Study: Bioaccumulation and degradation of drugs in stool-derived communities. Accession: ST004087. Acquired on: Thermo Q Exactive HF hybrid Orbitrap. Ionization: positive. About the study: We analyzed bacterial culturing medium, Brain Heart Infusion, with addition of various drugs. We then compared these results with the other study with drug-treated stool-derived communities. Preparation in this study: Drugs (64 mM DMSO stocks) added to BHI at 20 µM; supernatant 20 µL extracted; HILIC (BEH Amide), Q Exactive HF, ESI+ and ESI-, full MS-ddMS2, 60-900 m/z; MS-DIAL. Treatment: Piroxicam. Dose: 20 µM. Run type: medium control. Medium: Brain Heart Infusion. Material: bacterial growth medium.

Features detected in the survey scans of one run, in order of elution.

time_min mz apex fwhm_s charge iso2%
3.03 289.162 3.7e6 3 1 26
3.03 290.146 3.3e6 2 - -
3.03 201.645 1.6e6 3 2 -
3.03 295.150 1.6e6 3 1 -
3.03 199.132 1.5e6 3 2 -
3.03 325.148 1.5e6 2 2 -
3.03 271.104 1.4e6 3 - -
3.03 404.227 1.4e6 3 2 -
3.03 551.231 1.2e6 3 - -
3.03 187.642 1.1e6 3 - -
3.03 376.219 1.1e6 4 - -
3.03 332.193 1.1e6 3 - -
3.03 252.163 9.5e5 3 2 -
3.03 273.174 7.0e5 3 - -
3.03 383.240 6.8e5 4 1 -
3.03 287.177 6.5e5 2 - -
3.03 489.115 6.2e5 2 - -
3.03 618.310 5.8e5 3 - -
3.03 258.679 4.8e5 4 - -
3.03 363.199 4.7e5 3 - -
3.03 238.155 4.5e5 3 - -
3.03 98.594 3.2e5 5 - -
3.03 292.163 3.2e5 2 - -
3.03 372.152 3.2e5 2 - -
3.03 186.016 3.2e5 2 - -
3.04 404.214 4.2e6 2 1 -
3.04 518.265 2.4e6 2 2 -
3.04 374.277 1.4e6 2 1 -
3.04 335.193 1.3e6 2 1 -
3.04 380.203 1.1e6 4 1 -
3.04 432.221 8.2e5 2 - -
3.04 414.217 7.6e5 4 2 -
3.04 252.169 6.8e5 4 2 -
3.04 402.283 6.7e5 3 - -
3.04 319.173 6.1e5 2 - -
3.04 391.194 5.7e5 2 - -
3.04 366.213 5.4e5 2 - -
3.04 307.205 5.4e5 2 - -
3.04 286.685 4.5e5 3 2 -
3.04 309.695 4.0e5 2 - -
3.04 419.213 3.9e5 2 - -
3.04 433.241 3.5e5 2 - -
3.04 569.781 3.2e5 2 - -
3.04 347.168 3.2e5 3 - -
3.04 517.335 3.2e6 2 1 -
3.04 362.204 2.2e6 3 - -
3.04 146.165 1.8e6 3 - -
3.04 266.166 1.4e6 3 2 -
3.04 363.188 1.3e6 3 1 -
3.04 237.164 9.4e5 4 2 -
3.04 623.216 4.9e5 3 - -
3.04 272.682 4.8e5 5 - -
3.04 476.711 4.5e5 2 2 -
3.04 294.677 4.3e5 3 - -
3.04 265.675 4.0e5 4 - -
3.04 512.247 3.2e5 2 - -
3.05 390.199 1.5e6 3 - -
3.05 173.134 9.4e5 2 - -
3.05 391.182 7.9e5 3 - -
3.05 238.166 7.8e5 3 - -
3.05 410.214 5.3e5 3 - -
3.05 388.713 5.2e5 3 2 -
3.05 551.195 4.7e5 3 - -
3.05 518.247 4.4e5 2 - -
3.05 291.156 3.7e5 4 - -
3.05 475.325 3.4e5 2 - -
3.05 250.159 3.3e5 2 - -
3.06 349.172 2.0e6 2 1 -
3.06 259.627 1.3e6 3 2 -
3.06 377.167 7.2e5 3 - -
3.06 200.637 6.4e5 3 - -
3.06 515.264 5.3e5 2 2 -
3.06 401.264 5.0e5 3 2 -
3.06 300.198 5.0e5 3 2 -
3.06 401.896 4.9e5 2 - -
3.06 308.159 3.5e5 2 - -
3.06 631.368 3.4e5 2 1 -
3.06 293.136 3.3e5 3 - -
3.07 491.788 1.9e6 3 2 -
3.07 328.195 7.4e5 2 3 -
3.07 587.310 4.4e5 3 2 -
3.07 243.151 3.8e5 2 - -
3.07 485.974 3.3e5 3 3 -
3.07 236.156 3.3e5 2 - -
3.07 420.715 6.3e5 3 2 -
3.07 156.593 5.4e5 3 - -
3.07 484.780 4.3e5 3 - -
3.07 373.178 4.1e5 3 - -
3.07 475.739 3.2e5 3 - -
3.08 151.035 1.0e6 4 1 14
3.08 380.217 8.1e5 3 2 -
3.08 142.590 7.2e5 2 - -
3.08 201.632 4.1e5 3 - -
3.09 187.629 6.7e5 3 2 -
3.09 261.037 4.9e5 2 - -
3.09 284.172 4.7e6 5 1 -
3.09 352.118 9.1e5 2 - -
3.09 477.773 4.3e5 3 - -
3.09 173.626 4.0e5 2 - -
3.09 202.635 3.7e5 3 - -
3.09 216.632 3.4e5 3 - -
3.10 166.114 1.3e6 3 2 -
3.10 152.111 7.9e5 3 2 -
3.10 346.245 5.6e5 4 1 -
3.10 312.178 5.3e5 6 - -
3.10 374.251 3.2e5 3 - -
3.10 206.619 3.1e5 3 - -
3.11 275.208 3.4e6 3 1 -
3.11 303.214 2.5e6 3 1 -
3.11 357.694 8.5e5 4 2 -
3.11 412.230 5.3e5 3 - -
3.11 376.256 3.9e5 3 - -
3.11 230.143 3.2e5 3 - -
3.12 266.658 1.4e6 3 2 -
3.12 532.309 5.6e5 3 1 -
3.12 362.240 4.0e5 3 - -
3.13 118.065 1.7e6 3 - -
3.14 130.086 1.3e6 23 - -
3.14 426.223 1.2e6 3 2 -
3.14 380.235 4.4e5 3 - -
3.14 308.218 3.3e5 12 - -
3.15 322.175 4.9e5 6 2 -
3.16 390.704 2.0e6 4 2 -
3.17 260.805 4.8e5 4 - -
3.19 72.081 2.2e6 5 - -
3.19 118.065 1.8e6 4 - -
3.21 86.060 9.8e5 5 1 -
3.23 118.065 2.1e6 3 - -
3.24 72.081 2.0e6 3 - -
3.25 60.045 1.1e6 2 - -
3.26 129.139 4.2e5 15 - -
3.27 203.223 4.5e5 11 - -
3.28 167.013 8.0e5 16 - -
3.29 125.986 1.1e6 15 - -
3.29 147.169 4.9e5 17 - -
3.32 86.060 1.1e6 4 - -
3.32 114.092 1.1e6 14 - -
3.32 426.223 7.3e5 7 2 -
3.33 159.969 4.8e5 33 - -
3.34 74.097 1.6e6 23 - -
3.35 214.099 3.9e5 6 - -
3.36 214.101 3.9e5 19 - -
3.37 141.959 1.1e6 38 1 4
3.37 95.050 6.4e5 20 - -
3.37 215.016 3.8e5 22 - -
3.39 90.055 4.1e6 5 - -
3.40 100.076 1.2e6 7 - -
3.40 86.061 1.1e6 8 - -
3.40 214.080 3.8e5 7 - -
3.41 118.065 2.4e6 8 - -
3.41 60.045 1.3e6 5 - -
3.44 60.045 1.1e6 3 - -
3.44 61.040 1.1e6 14 - -
3.46 113.964 3.7e5 34 - -
3.47 287.980 3.7e5 27 - -
3.53 114.092 1.2e6 6 - -
3.55 86.060 9.4e5 8 - -
3.56 72.081 2.1e6 7 - -
3.56 60.045 1.4e6 4 - -
3.56 100.076 1.2e6 8 - -
3.56 182.985 2.6e6 41 - -
3.56 74.097 1.3e6 2 - -
3.58 74.097 1.1e6 2 - -
3.60 118.065 2.0e6 2 - -
3.61 102.128 1.0e6 16 - -
3.62 132.105 3.6e5 2 - -
3.64 118.065 2.0e6 3 - -
3.64 72.081 1.8e6 3 - -
3.65 61.040 1.2e6 11 - -
3.65 680.481 3.3e5 8 1 -
3.67 86.060 8.1e5 4 - -
3.67 88.113 7.3e5 34 - -
3.70 60.045 1.3e6 3 - -
3.72 74.097 1.0e6 2 - -
3.72 84.081 7.1e5 12 - -
3.73 86.060 7.0e5 4 - -
3.77 124.087 1.1e6 9 - -
3.77 104.071 9.8e5 3 - -
3.77 84.081 7.9e5 3 - -
3.78 61.040 1.2e6 2 - -
3.79 102.128 1.3e6 10 - -
